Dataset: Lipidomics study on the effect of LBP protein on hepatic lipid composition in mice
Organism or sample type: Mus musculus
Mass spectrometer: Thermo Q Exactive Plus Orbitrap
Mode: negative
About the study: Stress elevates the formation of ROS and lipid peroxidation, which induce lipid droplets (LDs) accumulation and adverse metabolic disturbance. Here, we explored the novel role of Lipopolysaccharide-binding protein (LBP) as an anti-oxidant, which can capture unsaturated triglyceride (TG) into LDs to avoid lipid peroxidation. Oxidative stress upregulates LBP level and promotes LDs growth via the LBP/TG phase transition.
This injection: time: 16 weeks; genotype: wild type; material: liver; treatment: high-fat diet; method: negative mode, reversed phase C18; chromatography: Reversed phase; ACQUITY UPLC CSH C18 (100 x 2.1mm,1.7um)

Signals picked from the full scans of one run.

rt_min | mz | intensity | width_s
9.56 | 467.2396 | 6.4e4 | 19
9.56 | 225.1476 | 5.5e4 | 39
9.56 | 271.1533 | 5.1e4 | 40
9.56 | 363.8734 | 4.0e4 | 23
9.59 | 814.4969 | 2.7e5 | 6
9.59 | 844.4603 | 2.2e5 | 6
9.59 | 986.4524 | 2.2e5 | 6
9.59 | 772.4615 | 1.9e5 | 6
9.59 | 912.4480 | 1.9e5 | 10
9.59 | 860.4329 | 1.6e5 | 6
9.59 | 928.4202 | 1.0e5 | 6
9.59 | 798.4658 | 1.0e5 | 6
9.59 | 834.4533 | 1.0e5 | 6
9.59 | 840.4482 | 9.7e4 | 6
9.59 | 812.4709 | 8.6e4 | 6
9.59 | 866.4513 | 6.8e4 | 6
9.59 | 774.4624 | 5.6e4 | 7
9.59 | 233.9283 | 4.6e4 | 14
9.61 | 967.5500 | 1.6e5 | 7
9.61 | 894.5441 | 5.7e4 | 14
9.61 | 375.8752 | 4.9e4 | 17
9.64 | 908.5578 | 2.0e5 | 6
9.64 | 976.5467 | 8.4e4 | 6
9.64 | 239.1269 | 5.7e4 | 36
9.66 | 1494.8199 | 2.1e5 | 7
9.66 | 990.5615 | 1.4e5 | 7
9.66 | 266.1494 | 1.2e5 | 59
9.66 | 209.0798 | 4.4e4 | 22
9.66 | 1002.4386 | 4.4e4 | 6
9.68 | 772.5239 | 2.7e5 | 7
9.68 | 1012.4672 | 1.8e5 | 6
9.68 | 870.4758 | 1.6e5 | 7
9.68 | 938.4645 | 1.4e5 | 7
9.68 | 745.4794 | 1.4e5 | 43
9.68 | 1006.4524 | 1.0e5 | 6
9.68 | 886.4489 | 1.0e5 | 6
9.68 | 954.4360 | 9.8e4 | 4
9.68 | 799.4791 | 8.8e4 | 11
9.68 | 934.4487 | 8.4e4 | 8
9.68 | 1563.8101 | 7.8e4 | 7
9.68 | 392.8927 | 4.5e4 | 13
9.68 | 1022.4251 | 4.1e4 | 6
9.68 | 296.2291 | 3.8e4 | 17
9.71 | 367.9038 | 1.8e5 | 36
9.71 | 858.5203 | 1.3e5 | 10
9.71 | 926.5098 | 7.1e4 | 18
9.71 | 576.8597 | 6.9e4 | 32
9.71 | 825.4947 | 5.7e4 | 6
9.71 | 400.8446 | 5.5e4 | 12
9.71 | 540.8180 | 4.6e4 | 8
9.71 | 994.4970 | 4.4e4 | 8
9.71 | 324.2520 | 4.1e4 | 11
9.73 | 650.3988 | 1.2e5 | 11
9.73 | 468.8935 | 1.0e5 | 15
9.73 | 761.5296 | 5.7e4 | 5
9.73 | 556.8773 | 5.0e4 | 14
9.73 | 507.8726 | 4.8e4 | 28
9.73 | 379.9187 | 4.3e4 | 15
9.73 | 325.8597 | 4.3e4 | 20
9.73 | 232.9129 | 4.1e4 | 10
9.73 | 386.8565 | 4.0e4 | 26
9.75 | 276.7971 | 1.8e5 | 15
9.75 | 258.9139 | 1.3e5 | 59
9.75 | 458.8765 | 6.1e4 | 22
9.75 | 262.8779 | 6.0e4 | 32
9.75 | 604.8681 | 5.6e4 | 10
9.75 | 380.7115 | 4.7e4 | 10
9.75 | 299.1842 | 4.3e4 | 32
9.75 | 420.9034 | 4.1e4 | 14
9.77 | 254.9149 | 2.0e5 | 35
9.77 | 588.8944 | 1.9e5 | 11
9.77 | 247.8079 | 1.1e5 | 25
9.77 | 1223.7551 | 1.1e5 | 7
9.77 | 1478.8649 | 8.6e4 | 7
9.77 | 656.8814 | 7.2e4 | 14
9.77 | 660.8201 | 5.9e4 | 25
9.77 | 624.8649 | 5.4e4 | 8
9.77 | 666.8372 | 5.4e4 | 11
9.77 | 550.8596 | 4.9e4 | 11
9.77 | 393.8910 | 4.3e4 | 23
9.77 | 314.9301 | 4.2e4 | 5
9.77 | 333.9358 | 3.9e4 | 7
9.77 | 492.8950 | 3.8e4 | 8
9.80 | 748.5246 | 2.1e5 | 7
9.80 | 362.9385 | 1.6e5 | 31
9.80 | 306.9169 | 1.5e5 | 14
9.80 | 294.9512 | 1.2e5 | 22
9.80 | 322.9018 | 1.2e5 | 22
9.80 | 435.8912 | 1.1e5 | 35
9.80 | 388.8713 | 1.0e5 | 43
9.80 | 440.8857 | 9.9e4 | 36
9.80 | 1207.7608 | 9.6e4 | 5
9.80 | 824.5400 | 9.1e4 | 12
9.80 | 578.8656 | 8.6e4 | 8
9.80 | 332.9195 | 5.3e4 | 32
9.80 | 735.4514 | 4.6e4 | 10
9.80 | 406.8777 | 4.4e4 | 17
9.80 | 718.8506 | 4.0e4 | 7
9.80 | 452.8452 | 4.0e4 | 10
9.82 | 981.5649 | 2.0e5 | 7
